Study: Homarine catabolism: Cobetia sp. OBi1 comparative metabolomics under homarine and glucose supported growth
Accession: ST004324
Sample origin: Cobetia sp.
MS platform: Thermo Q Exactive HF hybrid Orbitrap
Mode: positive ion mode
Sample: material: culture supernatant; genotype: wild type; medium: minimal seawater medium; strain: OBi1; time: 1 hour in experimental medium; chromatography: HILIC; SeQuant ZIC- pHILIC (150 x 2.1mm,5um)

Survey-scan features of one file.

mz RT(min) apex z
211.011 16.37 2.3e4 -
74.061 16.39 1.1e5 -
180.982 16.39 9.4e4 -
125.083 16.39 8.3e4 -
122.097 16.39 4.4e4 -
210.029 16.39 3.6e4 -
183.018 16.39 2.8e4 -
224.909 16.39 2.5e4 -
140.986 16.39 1.9e4 -
308.948 16.40 2.3e4 -
181.015 16.42 9.2e4 -
188.948 16.42 6.2e4 -
216.980 16.42 5.9e4 -
224.946 16.42 2.8e4 -
166.966 16.43 3.7e4 -
165.991 16.43 2.9e4 -
196.013 16.43 2.7e4 -
170.998 16.45 2.6e4 -
117.103 16.45 2.1e4 -
137.984 16.48 1.1e5 -
169.002 16.48 5.5e4 -
210.930 16.48 5.5e4 -
347.883 16.48 2.2e4 -
325.998 16.49 2.2e4 -
284.971 16.49 2.2e4 -
345.887 16.49 2.0e4 -
222.950 16.51 5.0e4 -
186.953 16.53 1.3e5 -
141.984 16.53 7.7e4 -
200.969 16.56 1.1e5 -
271.943 16.57 2.3e4 -
83.086 16.57 2.0e4 -
137.984 16.60 1.1e5 -
141.074 16.60 3.4e4 -
347.980 16.65 2.3e4 -
133.097 16.68 6.5e4 -
116.071 16.75 6.2e4 -
140.959 16.79 2.0e4 -
75.101 16.81 1.1e5 -
152.092 16.84 2.1e4 -
134.072 16.86 1.9e4 -
322.911 16.90 3.7e4 -
401.887 16.90 1.9e4 -
137.984 16.95 1.4e5 -
136.950 16.95 4.4e4 -
73.077 16.97 1.3e5 -
143.082 16.97 4.8e4 -
294.952 16.97 3.6e4 -
141.074 16.97 2.9e4 -
163.098 16.97 2.0e4 -
411.989 16.97 1.8e4 -
288.290 16.97 1.7e4 -
136.950 17.09 4.3e4 -
536.166 17.11 1.9e4 -
96.056 17.13 6.1e4 -
85.052 17.13 4.1e4 -
86.097 17.13 2.3e4 -
126.078 17.13 2.1e4 -
97.051 17.13 2.0e4 -
143.049 17.13 1.9e4 -
134.097 17.14 1.9e4 -
128.082 17.14 1.8e4 -
120.056 17.16 4.7e4 -
136.950 17.17 4.9e4 -
102.056 17.17 4.6e4 -
316.971 17.17 1.9e4 -
260.913 17.17 1.8e4 -
106.066 17.19 1.8e4 -
142.052 17.21 1.8e4 -
113.046 17.22 1.8e4 -
123.081 17.24 1.8e4 -
179.064 17.25 1.7e4 -
75.101 17.30 1.3e5 -
129.103 17.35 2.8e4 -
260.913 17.37 2.0e4 -
74.061 17.40 1.3e5 -
283.070 17.40 9.8e4 -
87.056 17.40 8.3e4 -
370.983 17.40 2.4e4 -
165.071 17.41 2.6e4 -
438.842 17.41 2.4e4 -
422.869 17.43 2.0e4 -
311.945 17.43 1.8e4 -
118.087 17.44 1.4e5 -
115.087 17.44 1.1e5 -
119.082 17.46 3.9e4 -
136.950 17.49 4.6e4 -
93.022 17.58 8.5e4 -
318.080 17.58 3.4e4 -
90.056 17.58 1.8e4 -
131.118 17.71 9.1e4 -
143.082 17.71 4.1e4 -
297.050 17.74 1.8e4 -
165.991 17.77 2.1e4 -
122.547 17.79 2.8e4 -
196.013 17.79 2.0e4 -
398.041 17.81 1.8e4 -
183.161 17.81 1.7e4 -
71.050 17.85 1.9e4 -
244.933 17.87 1.9e4 -
210.930 17.88 4.7e4 -
325.998 17.88 1.7e4 -
151.097 17.88 1.7e4 -
118.087 17.93 1.3e5 -
101.108 17.93 3.7e4 -
85.052 17.93 1.9e4 -
198.017 17.93 1.9e4 -
271.943 17.95 2.5e4 -
181.048 17.96 2.6e4 -
251.957 17.96 2.0e4 -
347.980 17.99 2.0e4 -
73.077 18.01 1.2e5 -
136.950 18.01 5.5e4 -
144.102 18.01 1.9e4 -
299.044 18.03 1.9e4 -
306.953 18.06 4.7e4 -
268.993 18.06 2.1e4 -
453.903 18.06 1.9e4 -
101.072 18.09 1.2e5 -
87.056 18.10 8.5e4 -
170.998 18.10 1.8e4 -
204.913 18.10 1.7e4 -
100.087 18.17 1.0e5 -
165.071 18.17 2.1e4 -
118.087 18.20 1.4e5 -
73.077 18.21 1.2e5 -
336.326 18.21 1.9e4 -
183.018 18.23 1.9e4 -
125.038 18.26 7.7e4 -
274.995 18.26 3.2e4 -
164.128 18.26 2.0e4 -
136.950 18.31 6.4e4 -
163.098 18.31 2.0e4 -
302.103 18.31 1.7e4 -
196.108 18.34 1.1e5 -
182.024 18.36 1.9e4 -
131.082 18.39 1.9e4 -
163.033 18.42 3.7e4 -
113.108 18.43 1.0e5 -
232.912 18.43 2.9e4 -
308.948 18.43 2.0e4 -
316.189 18.43 1.9e4 -
184.181 18.43 1.8e4 -
74.061 18.50 1.3e5 -
118.087 18.50 1.3e5 -
71.061 18.50 1.3e5 -
230.917 18.50 7.2e4 -
284.971 18.50 2.2e4 -
125.091 18.51 2.0e4 -
318.113 18.51 1.9e4 -
128.082 18.51 1.8e4 -
216.097 18.53 2.0e4 -
335.946 18.55 1.7e4 -
208.021 18.58 1.8e4 -
118.087 18.61 1.4e5 -
100.088 18.61 1.1e5 -
305.919 18.62 3.6e4 -
202.964 18.62 3.5e4 -
170.118 18.62 1.9e4 -
136.950 18.64 6.1e4 -
140.021 18.64 5.7e4 -
290.975 18.64 3.3e4 -
237.001 18.74 1.8e4 -
336.327 18.78 2.1e4 -
71.061 18.86 1.2e5 -
113.108 18.90 1.0e5 -
452.882 18.91 3.3e4 -
297.050 18.91 2.1e4 -
157.134 18.97 1.9e4 -
100.088 19.01 1.1e5 -
270.909 19.01 2.3e4 -
73.077 19.02 1.2e5 -
96.045 19.02 1.2e5 -
90.092 19.02 6.7e4 -
117.114 19.02 5.3e4 -
143.082 19.02 4.0e4 -
130.098 19.02 3.2e4 -
115.965 19.02 2.4e4 -
204.913 19.02 2.0e4 -
101.035 19.02 1.7e4 -
227.212 19.10 2.0e4 -
440.876 19.10 1.8e4 -
211.170 19.10 1.7e4 -
144.043 19.10 1.7e4 -
165.067 19.12 6.2e4 -
224.946 19.13 2.4e4 -
167.107 19.15 1.8e4 -
371.891 19.16 2.2e4 -
213.160 19.16 1.7e4 -
136.950 19.18 6.4e4 -
165.071 19.18 2.5e4 -
422.867 19.19 1.7e4 -
415.212 19.24 1.8e4 -
74.061 19.29 1.3e5 -
323.063 19.29 3.6e4 -
75.101 19.40 1.2e5 -
71.050 19.40 1.8e4 -
140.959 19.41 2.1e4 -
118.087 19.43 1.4e5 -
100.088 19.43 1.2e5 -
